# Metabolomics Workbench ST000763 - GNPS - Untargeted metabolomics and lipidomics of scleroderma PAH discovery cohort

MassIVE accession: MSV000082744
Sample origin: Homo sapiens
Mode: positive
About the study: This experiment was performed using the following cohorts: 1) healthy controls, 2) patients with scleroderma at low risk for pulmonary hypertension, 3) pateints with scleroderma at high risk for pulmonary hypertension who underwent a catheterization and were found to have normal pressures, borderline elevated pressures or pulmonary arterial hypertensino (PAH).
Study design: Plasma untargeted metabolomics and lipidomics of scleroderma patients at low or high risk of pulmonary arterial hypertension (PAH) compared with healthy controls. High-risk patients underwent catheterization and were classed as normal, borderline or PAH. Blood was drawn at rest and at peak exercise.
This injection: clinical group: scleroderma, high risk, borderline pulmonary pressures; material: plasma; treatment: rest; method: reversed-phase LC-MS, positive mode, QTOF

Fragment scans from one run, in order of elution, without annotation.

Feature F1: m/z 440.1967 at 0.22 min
# m/z (Th), Rel. Int.
55.052, 21
83.082, 42
88.110, 48
100.108, 1000
214.946, 54
229.991, 28
256.954, 126
259.929, 141
275.876, 84
317.919, 25
319.859, 33
319.882, 33
319.955, 99
338.951, 187

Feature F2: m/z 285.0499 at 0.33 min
# m/z (Th), Rel. Int.
65.038, 26
93.030, 29
121.023, 1000
122.026, 24
165.028, 424
177.034, 12
179.033, 17
183.054, 11
267.034, 114

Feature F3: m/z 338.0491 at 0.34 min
# m/z (Th), Rel. Int.
71.039, 207
73.036, 40
88.065, 205
90.062, 41
105.091, 58
107.087, 17
124.039, 36
126.037, 27
141.067, 27
143.064, 19
150.056, 11
176.984, 16
177.044, 972
178.050, 28
179.040, 1000
181.041, 14
194.029, 18
194.070, 39
196.067, 48
230.046, 62
232.043, 105
283.050, 57
285.046, 203
336.058, 43
338.049, 82

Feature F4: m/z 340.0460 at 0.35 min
# m/z (Th), Rel. Int.
71.039, 142
73.035, 71
88.065, 153
90.061, 78
105.092, 31
107.091, 16
124.040, 21
126.038, 17
141.069, 13
143.063, 24
177.043, 327
178.049, 19
179.041, 1000
181.038, 382
194.071, 24
196.066, 43
198.060, 13
217.109, 15
232.042, 67
234.041, 64
253.079, 15
285.048, 83
286.773, 20
287.043, 148
287.138, 16
296.118, 22
305.173, 20
323.105, 41
323.156, 26
323.187, 13
338.049, 22
340.044, 49

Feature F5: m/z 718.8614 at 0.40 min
# m/z (Th), Rel. Int.
112.895, 163
136.940, 173
218.943, 114
234.914, 75
268.828, 79
276.899, 348
292.875, 739
294.873, 84
300.945, 252
316.919, 105
332.897, 82
382.948, 66
390.849, 63
398.935, 57
414.896, 59
424.767, 68
440.746, 157
440.907, 136
456.883, 354
464.967, 96
472.849, 88
480.930, 68
506.801, 74
522.753, 158
522.912, 83
538.715, 175
538.885, 413
546.790, 81
554.857, 371
562.920, 121
578.887, 69
620.881, 325
636.866, 164
658.786, 59
658.830, 74
718.867, 1000

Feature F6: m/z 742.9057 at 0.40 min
# m/z (Th), Rel. Int.
112.894, 31
136.939, 126
202.967, 44
218.942, 240
234.917, 86
268.830, 35
284.973, 91
292.874, 138
294.875, 33
300.946, 469
308.849, 48
316.919, 381
332.893, 67
382.954, 102
398.923, 174
414.902, 33
448.813, 69
464.791, 47
464.949, 288
472.843, 29
480.930, 420
488.824, 35
496.904, 52
512.872, 27
546.786, 81
546.957, 123
562.755, 76
562.928, 529
570.839, 29
578.907, 303
644.764, 97
644.824, 32
644.934, 254
660.892, 36
660.913, 38
742.907, 1000

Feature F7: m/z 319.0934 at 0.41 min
# m/z (Th), Rel. Int.
94.931, 23
122.927, 12
136.940, 362
137.945, 7
138.938, 647
176.877, 7
176.932, 9
218.943, 146
220.904, 22
220.942, 354
234.915, 27
236.914, 190
237.034, 8
258.983, 7
274.911, 20
319.094, 1000

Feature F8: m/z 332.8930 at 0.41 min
# m/z (Th), Rel. Int.
136.940, 1000
234.917, 825
332.890, 365

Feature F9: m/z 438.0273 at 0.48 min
# m/z (Th), Rel. Int.
100.116, 47
112.897, 7
239.138, 39
257.972, 30
419.931, 39
438.033, 1000

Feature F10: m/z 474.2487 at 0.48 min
# m/z (Th), Rel. Int.
59.065, 15
70.067, 8
88.077, 226
88.114, 105
105.071, 20
387.180, 73
415.207, 6
457.339, 7
474.251, 1000

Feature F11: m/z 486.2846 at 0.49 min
# m/z (Th), Rel. Int.
55.058, 20
83.087, 68
100.113, 646
105.071, 54
121.066, 24
147.065, 7
267.123, 25
281.101, 7
369.170, 7
387.180, 188
484.737, 19
486.284, 1000

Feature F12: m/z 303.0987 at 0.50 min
# m/z (Th), Rel. Int.
78.954, 27
94.929, 30
100.112, 21
122.922, 45
136.941, 42
138.940, 222
138.970, 36
144.934, 43
204.931, 29
220.942, 30
220.970, 15
243.027, 48
243.094, 64
258.929, 99
268.200, 50
285.253, 17
303.100, 1000

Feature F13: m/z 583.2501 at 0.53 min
# m/z (Th), Rel. Int.
168.150, 7
169.158, 6
251.114, 6
285.131, 5
296.118, 7
297.124, 139
297.150, 5
299.140, 28
416.214, 28
425.140, 8
437.193, 6
453.162, 6
523.100, 130
523.130, 7
581.376, 14
583.253, 1000

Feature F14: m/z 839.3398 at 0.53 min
# m/z (Th), Rel. Int.
425.136, 334
453.166, 1000
839.339, 116

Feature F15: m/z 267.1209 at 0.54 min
# m/z (Th), Rel. Int.
55.056, 446
57.039, 39
69.038, 388
69.076, 129
93.076, 150
98.983, 439
106.075, 53
107.087, 54
119.046, 170
121.066, 1000
139.165, 123
141.068, 123
161.099, 264
166.006, 201
184.184, 211
207.097, 336
249.181, 615
250.113, 329

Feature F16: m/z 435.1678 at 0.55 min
# m/z (Th), Rel. Int.
69.035, 12
83.050, 12
106.073, 12
107.083, 24
108.090, 19
117.013, 14
119.086, 196
120.090, 193
121.093, 41
131.062, 13
135.023, 10
135.080, 67
136.084, 79
137.087, 30
138.088, 11
148.069, 15
165.033, 30
183.043, 33
229.003, 82
282.141, 14
283.138, 17
283.150, 19
284.136, 21
379.106, 38
399.196, 16
416.892, 10
417.218, 62
418.218, 1000
435.169, 181

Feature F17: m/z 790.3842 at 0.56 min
# m/z (Th), Rel. Int.
105.072, 63
121.062, 37
147.067, 22
265.115, 30
267.123, 83
281.099, 22
376.193, 15
387.181, 1000
404.207, 499
437.194, 79
438.204, 11
453.152, 25
453.168, 119
454.162, 59
454.198, 11
790.383, 295

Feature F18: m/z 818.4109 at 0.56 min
# m/z (Th), Rel. Int.
105.071, 14
119.087, 112
135.082, 30
267.124, 20
281.140, 57
295.118, 14
387.181, 270
397.205, 12
404.208, 139
415.212, 1000
432.238, 440
818.409, 243

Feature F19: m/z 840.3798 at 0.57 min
# m/z (Th), Rel. Int.
425.136, 279
426.140, 269
453.168, 925
454.172, 1000

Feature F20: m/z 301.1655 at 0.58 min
# m/z (Th), Rel. Int.
55.021, 145
96.956, 122
113.059, 567
136.949, 96
147.022, 75
180.978, 1000
214.155, 60
230.205, 94
239.200, 95
241.035, 32
245.009, 97
255.110, 99
284.118, 104

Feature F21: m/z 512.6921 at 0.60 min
# m/z (Th), Rel. Int.
81.073, 203
81.077, 54
83.086, 41
97.073, 119
97.082, 89
98.080, 89
98.101, 402
100.109, 166
124.986, 67
124.997, 101
133.078, 174
133.087, 208
177.114, 60
185.021, 328
233.048, 184
235.066, 138
239.151, 93
263.159, 49
327.199, 1000
379.128, 293
415.220, 429
453.150, 540
453.169, 416
454.170, 128
455.158, 289
495.387, 469

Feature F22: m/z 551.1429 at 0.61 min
# m/z (Th), Rel. Int.
453.168, 1000
551.137, 195

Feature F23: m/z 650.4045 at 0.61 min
# m/z (Th), Rel. Int.
86.097, 42
219.173, 82
235.181, 1000
236.139, 25
236.184, 621
415.209, 34
437.186, 15
453.156, 13
453.174, 11
454.171, 25

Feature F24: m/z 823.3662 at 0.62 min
# m/z (Th), Rel. Int.
409.161, 194
437.193, 1000
453.168, 30
823.369, 268

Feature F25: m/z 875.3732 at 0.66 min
# m/z (Th), Rel. Int.
119.085, 82
281.141, 37
415.213, 348
416.216, 346
432.239, 81
433.242, 51
443.208, 126
444.208, 137
453.164, 53
460.268, 903
461.202, 51
461.271, 1000
489.140, 50
569.228, 56
839.349, 39

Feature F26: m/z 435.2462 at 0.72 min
# m/z (Th), Rel. Int.
69.040, 10
91.055, 11
107.089, 23
108.091, 18
117.012, 11
119.087, 241
120.090, 199
121.093, 62
122.099, 12
129.056, 11
133.066, 18
135.082, 86
136.083, 85
137.086, 30
138.092, 12
165.032, 28
183.043, 21
229.003, 60
282.147, 20
283.136, 15
283.147, 35
284.149, 47
297.124, 11
379.111, 11
417.224, 48
418.221, 1000
435.249, 200

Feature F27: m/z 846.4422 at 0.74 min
# m/z (Th), Rel. Int.
119.087, 99
135.081, 32
281.139, 76
295.119, 17
397.202, 20
415.212, 1000
432.239, 278
846.443, 127

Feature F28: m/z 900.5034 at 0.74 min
# m/z (Th), Rel. Int.
100.115, 28
119.088, 11
387.189, 24
415.216, 89
437.193, 24
453.167, 60
454.171, 47
485.166, 41
485.199, 41
486.188, 83
486.300, 677
514.316, 1000
900.498, 114

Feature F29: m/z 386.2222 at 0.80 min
# m/z (Th), Rel. Int.
83.051, 71
133.066, 29
134.068, 11
145.103, 23
151.077, 15
157.101, 12
175.015, 45
183.118, 13
201.128, 15
227.047, 27
257.058, 100
313.120, 912
351.198, 18
369.183, 1000

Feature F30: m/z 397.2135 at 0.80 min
# m/z (Th), Rel. Int.
69.035, 14
83.051, 10
85.031, 18
91.055, 30
95.049, 11
101.029, 12
107.090, 20
115.052, 26
117.073, 29
119.086, 1000
133.066, 162
135.080, 65
143.085, 21
156.096, 16
157.102, 15
159.116, 17
171.120, 28
175.112, 13
181.103, 11
199.113, 25
207.104, 34
263.129, 97
277.104, 11
337.174, 26
337.210, 12

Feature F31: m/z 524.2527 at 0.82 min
# m/z (Th), Rel. Int.
165.031, 10
175.016, 16
275.069, 12
321.030, 12
331.131, 118
339.037, 20
377.092, 48
387.193, 75
395.101, 195
433.154, 87
451.164, 1000
507.226, 66
524.253, 148

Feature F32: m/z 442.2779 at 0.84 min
# m/z (Th), Rel. Int.
74.099, 101
88.078, 43
88.111, 39
100.113, 192
107.083, 28
119.087, 1000
120.087, 31
129.057, 36
133.064, 75
133.080, 27
135.082, 171
159.116, 48
181.101, 34
187.111, 29
207.101, 82
217.118, 23
217.125, 48
247.133, 67
261.107, 44
263.130, 303
269.126, 26
355.202, 24
361.315, 24
389.344, 44
395.940, 25
397.201, 953
407.335, 43
425.198, 80
425.325, 85

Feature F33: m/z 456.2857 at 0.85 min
# m/z (Th), Rel. Int.
59.063, 72
88.077, 420
88.113, 410
100.114, 25
119.090, 30
133.086, 16
156.138, 96
303.222, 26
313.119, 36
321.254, 27
356.963, 26
369.189, 30
375.331, 21
385.303, 18
397.200, 25
403.324, 112
421.327, 78
439.240, 24
439.337, 103
454.701, 16
456.285, 1000

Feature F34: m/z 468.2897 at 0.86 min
# m/z (Th), Rel. Int.
55.058, 8
83.088, 26
100.113, 306
124.998, 5
165.030, 6
175.015, 5
184.074, 32
231.080, 6
275.068, 7
283.176, 9
313.121, 10
331.132, 43
339.035, 11
369.179, 13
377.099, 15
387.198, 17
387.329, 9
394.085, 7
395.104, 65
433.152, 13
451.165, 192
468.288, 1000

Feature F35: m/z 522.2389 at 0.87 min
# m/z (Th), Rel. Int.
260.991, 51
337.022, 109
393.084, 421
437.195, 16
449.147, 1000
466.173, 21
505.216, 87
522.236, 171

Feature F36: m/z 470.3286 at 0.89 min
# m/z (Th), Rel. Int.
55.059, 27
71.087, 23
74.098, 368
87.044, 25
88.077, 119
88.084, 34
88.117, 107
89.061, 212
100.114, 889
101.115, 87
102.130, 104
104.105, 28
119.089, 69
133.088, 147
171.171, 59
175.015, 24
177.113, 172
185.076, 56
186.085, 25
215.202, 60
221.138, 27
221.152, 27
259.237, 44
283.167, 46
293.215, 47
309.173, 32
309.192, 48
315.141, 185
327.205, 489
371.196, 158
371.212, 175
389.356, 54
429.141, 75
435.340, 152
453.171, 290
453.345, 1000

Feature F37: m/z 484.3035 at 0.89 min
# m/z (Th), Rel. Int.
55.058, 7
83.088, 31
88.077, 67
88.114, 62
100.114, 354
119.087, 12
133.065, 74
251.128, 110
263.137, 6
385.198, 24
397.202, 15
403.353, 12
413.341, 6
431.354, 20
449.364, 15
467.374, 18
484.304, 1000

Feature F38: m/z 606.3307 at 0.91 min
# m/z (Th), Rel. Int.
100.113, 59
331.132, 32
377.093, 16
387.195, 40
395.104, 57
433.155, 37
451.166, 491
550.272, 243
606.333, 1000

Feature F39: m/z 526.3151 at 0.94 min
# m/z (Th), Rel. Int.
83.086, 17
100.114, 134
119.086, 37
249.184, 26
267.196, 18
276.076, 15
331.136, 30
332.138, 31
333.136, 76
341.182, 19
365.146, 14
378.086, 17
379.097, 31
388.178, 16
388.203, 15
389.196, 55
396.103, 54
396.119, 20
397.109, 125
405.948, 18
427.210, 83
434.158, 13
435.163, 58
451.153, 36
451.171, 13
452.167, 127
453.171, 669
468.317, 36
469.118, 16
470.112, 15
491.366, 50
508.327, 11
509.224, 36
509.244, 41
509.378, 17
526.316, 1000

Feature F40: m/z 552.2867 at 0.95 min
# m/z (Th), Rel. Int.
175.018, 25
275.067, 15
313.132, 14
331.132, 164
377.092, 90
383.292, 15
387.195, 94
395.100, 302
433.150, 107
451.165, 1000
463.346, 19
492.162, 15
496.218, 161
499.371, 14
517.390, 39
535.254, 27
535.393, 23
552.282, 960
